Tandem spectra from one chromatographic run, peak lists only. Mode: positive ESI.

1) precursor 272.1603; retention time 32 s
84.9598, 562
127.0866, 956
155.0837, 657
176.9388, 183
192.9108, 551
204.9337, 278
210.9214, 328
215.1393, 257
220.9053, 204
232.9282, 999
238.9162, 153
248.9002, 282
250.9385, 619
266.9115, 244

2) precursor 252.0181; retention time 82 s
84.9605, 93
104.1072, 204
181.9663, 132
185.0122, 200
199.9798, 93
200.9216, 73
203.0224, 199
210.9536, 98
210.9918, 226
227.9722, 64
228.9667, 99
229.0019, 999
230.0090, 94
247.0123, 152

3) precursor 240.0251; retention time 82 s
89.0605, 29
191.0294, 292
194.9459, 72
217.0089, 999
217.9621, 32
218.0156, 97
223.0112, 32
229.0040, 22
235.0196, 124
240.0248, 172

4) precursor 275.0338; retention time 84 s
152.9859, 35
167.0038, 29
170.9966, 52
185.0121, 135
203.0226, 157
208.9923, 87
210.9913, 239
211.9985, 26
228.9704, 36
228.9806, 50
229.0020, 999
230.0052, 94
234.9715, 123
247.0123, 141

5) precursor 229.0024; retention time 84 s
84.9603, 59
109.1025, 61
163.9421, 280
164.9849, 66
170.0823, 96
173.9720, 56
181.9531, 117
182.0046, 68
185.0144, 131
187.8064, 61
203.0085, 63
203.0259, 314
210.9936, 91
229.0021, 999

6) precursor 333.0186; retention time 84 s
145.1519, 33
187.0197, 44
189.0353, 32
215.0165, 122
227.1490, 28
229.0042, 98
261.0343, 29
263.0517, 48
270.0338, 48
277.0322, 138
281.0603, 352
307.0385, 999
308.0417, 238
333.0181, 981

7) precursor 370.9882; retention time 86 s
124.0883, 155
137.0239, 36
196.9843, 44
277.1310, 35
283.0120, 49
301.0222, 44
312.9542, 33
326.0045, 33
326.9974, 999
328.0002, 250
329.0010, 49
345.0143, 63
346.0181, 53
370.9877, 593

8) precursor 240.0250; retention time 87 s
89.0601, 38
191.0293, 325
194.9459, 58
214.0476, 41
217.0089, 999
217.9618, 43
218.0128, 104
223.0112, 42
229.0045, 25
235.0191, 132
240.0248, 192

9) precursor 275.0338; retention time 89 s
84.9606, 161
185.0123, 202
203.0255, 138
204.9357, 68
208.9952, 57
210.9540, 144
210.9947, 252
229.0020, 999
230.0079, 57
232.9283, 239
233.9342, 58
234.9751, 126
247.0133, 195
250.9387, 261

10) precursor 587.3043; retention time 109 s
86.0609, 264
86.0966, 527
183.1142, 122
189.0870, 999
201.1248, 81
211.1081, 530
229.1207, 88
229.1577, 114
240.1370, 77
286.1424, 145
341.6613, 74
353.2249, 73
399.2301, 113
400.2335, 266

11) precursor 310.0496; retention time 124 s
193.0184, 73
202.0175, 423
211.0312, 269
220.0283, 999
221.0342, 71
230.1418, 57
238.0428, 310
244.0120, 174
264.0180, 292
265.0240, 52
282.0276, 566
286.9355, 67
288.9023, 57
288.9328, 215

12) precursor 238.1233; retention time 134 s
81.0701, 11
84.9604, 18
87.0449, 44
89.0605, 66
90.9775, 11
119.0498, 18
133.0873, 23
185.0996, 13
194.0966, 180
195.1019, 23
207.2613, 12
238.1228, 999

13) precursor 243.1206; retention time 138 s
84.9605, 68
105.0341, 133
162.0088, 81
179.0028, 88
186.0045, 45
197.0122, 770
203.1687, 36
215.0230, 306
220.0302, 42
220.9962, 187
243.1206, 999

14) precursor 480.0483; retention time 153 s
172.0396, 126
224.0031, 103
242.0100, 202
267.9925, 47
285.9993, 212
304.0148, 34
369.0593, 97
413.0421, 999
414.0452, 266
415.0466, 60
431.0617, 110
457.0315, 419
458.0434, 101
475.0490, 67

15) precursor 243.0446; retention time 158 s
105.0339, 45
162.0087, 72
179.0041, 150
197.0122, 999
198.0176, 39
215.0231, 355
220.0301, 34
220.9955, 162

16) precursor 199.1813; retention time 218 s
88.9685, 211
100.0757, 170
107.9504, 109
125.0025, 165
125.9612, 122
128.9508, 999
131.9744, 291
135.9455, 349
146.9615, 763
149.9853, 129
153.9562, 258
158.9617, 354
176.9745, 158
199.1809, 229

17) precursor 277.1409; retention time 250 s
80.9480, 999
90.9776, 178
91.0548, 85
105.0709, 44
107.9675, 61
117.0707, 60
149.0246, 92
204.0457, 49
212.9492, 53
213.9252, 150
219.0600, 268
230.9606, 70
233.1361, 171
235.9626, 44

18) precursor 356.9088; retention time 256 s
80.9483, 45
82.9136, 30
90.9767, 999
106.0965, 33
220.9348, 774
221.9400, 35
288.9209, 260
338.3477, 39

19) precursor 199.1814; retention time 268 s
88.9685, 203
100.0757, 253
125.0040, 131
125.9626, 145
128.9508, 999
131.9742, 314
135.9471, 290
146.9613, 775
149.9866, 139
153.9559, 246
158.9616, 354
159.9709, 97
176.9743, 151
199.1804, 341

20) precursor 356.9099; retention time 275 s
80.9483, 45
90.9767, 999
119.9471, 30
220.9347, 771
245.7585, 37
288.9268, 253

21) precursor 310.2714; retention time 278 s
80.9486, 28
93.0825, 14
107.0608, 30
124.0880, 22
148.0890, 68
183.8096, 15
189.1164, 75
209.1200, 91
230.1416, 31
237.1161, 107
310.2711, 999

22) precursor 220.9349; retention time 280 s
84.9605, 26
90.9767, 999
91.0551, 70
111.9688, 30
119.0492, 270
135.0458, 99
157.9752, 22
163.0413, 274
163.0778, 91
178.1225, 314

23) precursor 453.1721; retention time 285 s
86.9215, 265
90.9770, 333
101.0609, 276
116.1269, 268
222.8590, 310
413.2711, 999

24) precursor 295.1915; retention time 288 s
80.9487, 98
84.9606, 146
85.0293, 146
90.9768, 333
95.0861, 57
133.0649, 343
158.9666, 114
176.9403, 100
186.9250, 113
204.9338, 192
221.1178, 176
232.9067, 67
232.9281, 999
250.9382, 667

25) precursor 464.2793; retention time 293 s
97.1021, 152
107.0866, 33
110.0702, 44
125.0975, 128
129.9883, 35
189.1145, 39
215.1281, 999
216.1347, 121
220.1126, 53
267.7332, 36
271.1898, 508
272.1965, 44
331.1611, 41
464.2797, 745

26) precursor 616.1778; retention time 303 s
261.0336, 24
284.0509, 28
498.1613, 100
499.1591, 27
557.1625, 457
558.1656, 300
616.1778, 999

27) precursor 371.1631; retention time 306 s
81.0709, 25
90.9774, 170
124.0885, 347
129.9893, 27
158.9656, 29
179.9977, 31
353.1151, 31
371.1625, 999

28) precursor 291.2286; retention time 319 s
75.0706, 20
80.9484, 20
123.0240, 249
184.8915, 95
237.1138, 49
269.0590, 29
273.1884, 25
291.2286, 999

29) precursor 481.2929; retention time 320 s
85.1020, 25
89.0606, 29
95.0865, 25
97.1021, 21
98.9852, 36
115.0866, 49
155.0103, 77
227.2034, 21
327.2896, 165
328.2923, 46
331.2236, 116
332.2322, 29
463.2918, 29
481.2921, 999

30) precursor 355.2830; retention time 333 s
95.0862, 18
99.0924, 8
100.0757, 210
113.9646, 10
117.1031, 15
118.0876, 18
131.9754, 8
214.8756, 7
218.8708, 10
282.2822, 7
308.8997, 68
309.9056, 29
338.3409, 38
355.2882, 999

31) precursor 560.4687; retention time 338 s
81.0709, 103
95.0863, 167
119.0866, 157
143.0179, 999
182.0440, 118
185.0573, 106
188.8208, 125
217.9612, 127
240.9607, 124
454.0412, 139
495.2748, 112

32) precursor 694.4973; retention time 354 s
327.0848, 99
383.1400, 273
384.1492, 49
439.2036, 518
440.2169, 146
495.2663, 999
496.2698, 470
551.3297, 518
552.3334, 304
597.4980, 139
607.3915, 539
608.3958, 300
663.4550, 327
664.4589, 253

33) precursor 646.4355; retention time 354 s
81.0707, 56
139.8923, 51
197.1565, 52
216.1414, 76
234.1515, 79
257.1031, 48
262.1465, 60
277.2206, 63
280.1310, 48
280.1586, 276
281.1397, 64
474.2910, 71
586.4191, 226
646.4294, 999

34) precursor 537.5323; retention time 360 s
85.1021, 42
281.2947, 321
282.2497, 48
282.2781, 999
283.2821, 187
299.3053, 237
300.3136, 41
497.2798, 105
498.2835, 24
537.5336, 64

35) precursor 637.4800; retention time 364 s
205.1368, 190
223.1443, 999
251.1389, 330
269.1494, 820
270.1565, 155
310.3094, 515
311.1653, 269
335.2018, 168
353.2082, 274
363.2708, 160
381.2750, 447
423.2853, 421
465.3332, 365
577.4566, 265

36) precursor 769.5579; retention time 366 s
117.0918, 65
242.1583, 171
243.1399, 66
260.1673, 127
270.1534, 184
288.1602, 271
306.1746, 68
316.1603, 186
334.1647, 800
335.1730, 152
352.1760, 999
353.1850, 149
395.1584, 129
408.2371, 265

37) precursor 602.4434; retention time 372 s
79.0547, 38
81.0709, 123
95.0865, 51
109.1019, 39
165.0929, 34
181.0878, 49
209.0843, 132
223.1002, 101
227.0921, 215
228.0984, 43
255.0887, 96
269.1062, 49
490.3144, 192
602.4407, 999

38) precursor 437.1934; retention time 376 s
89.0599, 159
133.0876, 93
239.1520, 42
303.3092, 20
303.9879, 20
358.7424, 19
393.3300, 30
437.1932, 999

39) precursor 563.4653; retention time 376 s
90.9774, 12
270.3047, 10
281.2951, 101
282.2508, 16
282.2787, 301
299.2616, 16
299.3050, 93
300.2652, 11
309.3262, 106
310.3098, 264
321.2446, 15
327.3363, 67
532.0525, 11
563.4651, 999

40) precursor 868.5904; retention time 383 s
81.0707, 256
85.0292, 183
95.0865, 184
184.0761, 199
249.0794, 205
285.2419, 972
286.2501, 211
295.0854, 181
299.2574, 999
300.2666, 200
313.0961, 268
509.4560, 680
510.4663, 275
732.4747, 205

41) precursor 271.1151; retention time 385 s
90.0753, 27
90.9774, 65
98.0701, 42
124.0884, 36
135.0037, 33
151.8118, 31
162.9980, 298
184.8920, 186
225.1135, 54
254.2521, 199
255.0238, 35
271.1151, 999

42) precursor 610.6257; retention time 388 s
129.9888, 38
281.2944, 366
282.2834, 930
283.2819, 196
299.3058, 259
309.3257, 323
310.2770, 66
310.3152, 999
311.3131, 257
327.3369, 179
328.3445, 32
565.5666, 355
566.4950, 37
566.5840, 169

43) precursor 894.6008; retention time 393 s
81.0708, 226
85.0294, 125
93.0708, 88
95.0856, 256
107.0867, 100
109.1024, 125
121.1025, 94
135.1180, 72
299.2577, 999
300.2613, 241
311.2633, 147
535.4810, 104
597.4873, 152
599.5155, 115

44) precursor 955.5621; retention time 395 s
80.9364, 24
85.0291, 53
313.1855, 55
347.0980, 35
353.4236, 31
405.1431, 95
420.2553, 33
645.3438, 289
646.3595, 139
731.4746, 36
759.6445, 31
887.5703, 999
888.5726, 542
889.5994, 131

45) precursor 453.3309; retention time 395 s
80.9485, 48
82.9458, 53
89.0602, 65
90.9772, 150
110.0629, 36
158.9666, 45
163.9606, 37
181.9512, 50
187.0365, 999
218.0559, 36

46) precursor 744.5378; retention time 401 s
89.0600, 64
117.0916, 93
129.9891, 207
133.0868, 90
146.0956, 59
195.0053, 239
244.1365, 58
265.9654, 85
308.1530, 91
572.4010, 79
632.4313, 72
684.5247, 90
685.5329, 58
744.5388, 999

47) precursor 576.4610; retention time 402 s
81.0708, 100
83.0865, 76
85.1021, 220
95.0865, 144
97.1022, 125
105.0005, 999
109.1023, 65
111.1183, 75
119.0868, 59
123.0127, 86
129.9891, 164
345.2157, 114
447.3535, 59
531.4192, 65

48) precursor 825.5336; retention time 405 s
109.1005, 36
129.9889, 40
132.1138, 37
158.9662, 60
175.9261, 41
225.9646, 38
280.1012, 36
468.0962, 41
583.3059, 270
584.3234, 88
596.1067, 39
757.4727, 51
759.5056, 81
825.5338, 999

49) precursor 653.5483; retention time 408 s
107.0504, 87
163.1139, 164
165.1297, 98
190.1226, 270
192.1386, 460
193.1445, 85
218.1208, 121
236.1281, 201
264.0972, 43
264.1228, 999
265.1267, 196
282.1331, 767
283.1406, 118
447.3547, 41

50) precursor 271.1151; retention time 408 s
90.9771, 45
135.0044, 105
136.0080, 18
162.9978, 247
184.8917, 109
225.1129, 43
230.1426, 36
254.2480, 267
271.1147, 999

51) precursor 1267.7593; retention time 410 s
78.9682, 32
93.9851, 34
201.8051, 31
203.1463, 53
219.1544, 76
219.1746, 999
220.0678, 34
220.1800, 56
380.9604, 41
382.6867, 35
543.7831, 44
1199.7715, 527
1200.7772, 454
1201.7905, 78

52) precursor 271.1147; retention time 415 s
90.9775, 41
100.0769, 36
116.1082, 17
133.0784, 16
135.0027, 127
162.9978, 238
184.8916, 92
225.1125, 42
232.0724, 20
254.2480, 247
262.2638, 21
271.1151, 999

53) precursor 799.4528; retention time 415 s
102.0682, 51
117.0922, 70
156.9637, 245
168.1085, 49
226.9534, 64
262.2524, 260
301.2145, 113
325.2156, 56
429.2460, 50
453.2456, 125
475.2196, 222
731.4592, 999
732.4640, 553
733.4678, 245

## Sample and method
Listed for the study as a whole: Zea mays, Bacillus subtilis
Instrument: Q-Exactive
Preparation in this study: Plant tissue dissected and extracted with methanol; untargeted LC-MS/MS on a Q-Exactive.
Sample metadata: extract: methanol
Study: Corn-Bacillus Interaction V
Keywords: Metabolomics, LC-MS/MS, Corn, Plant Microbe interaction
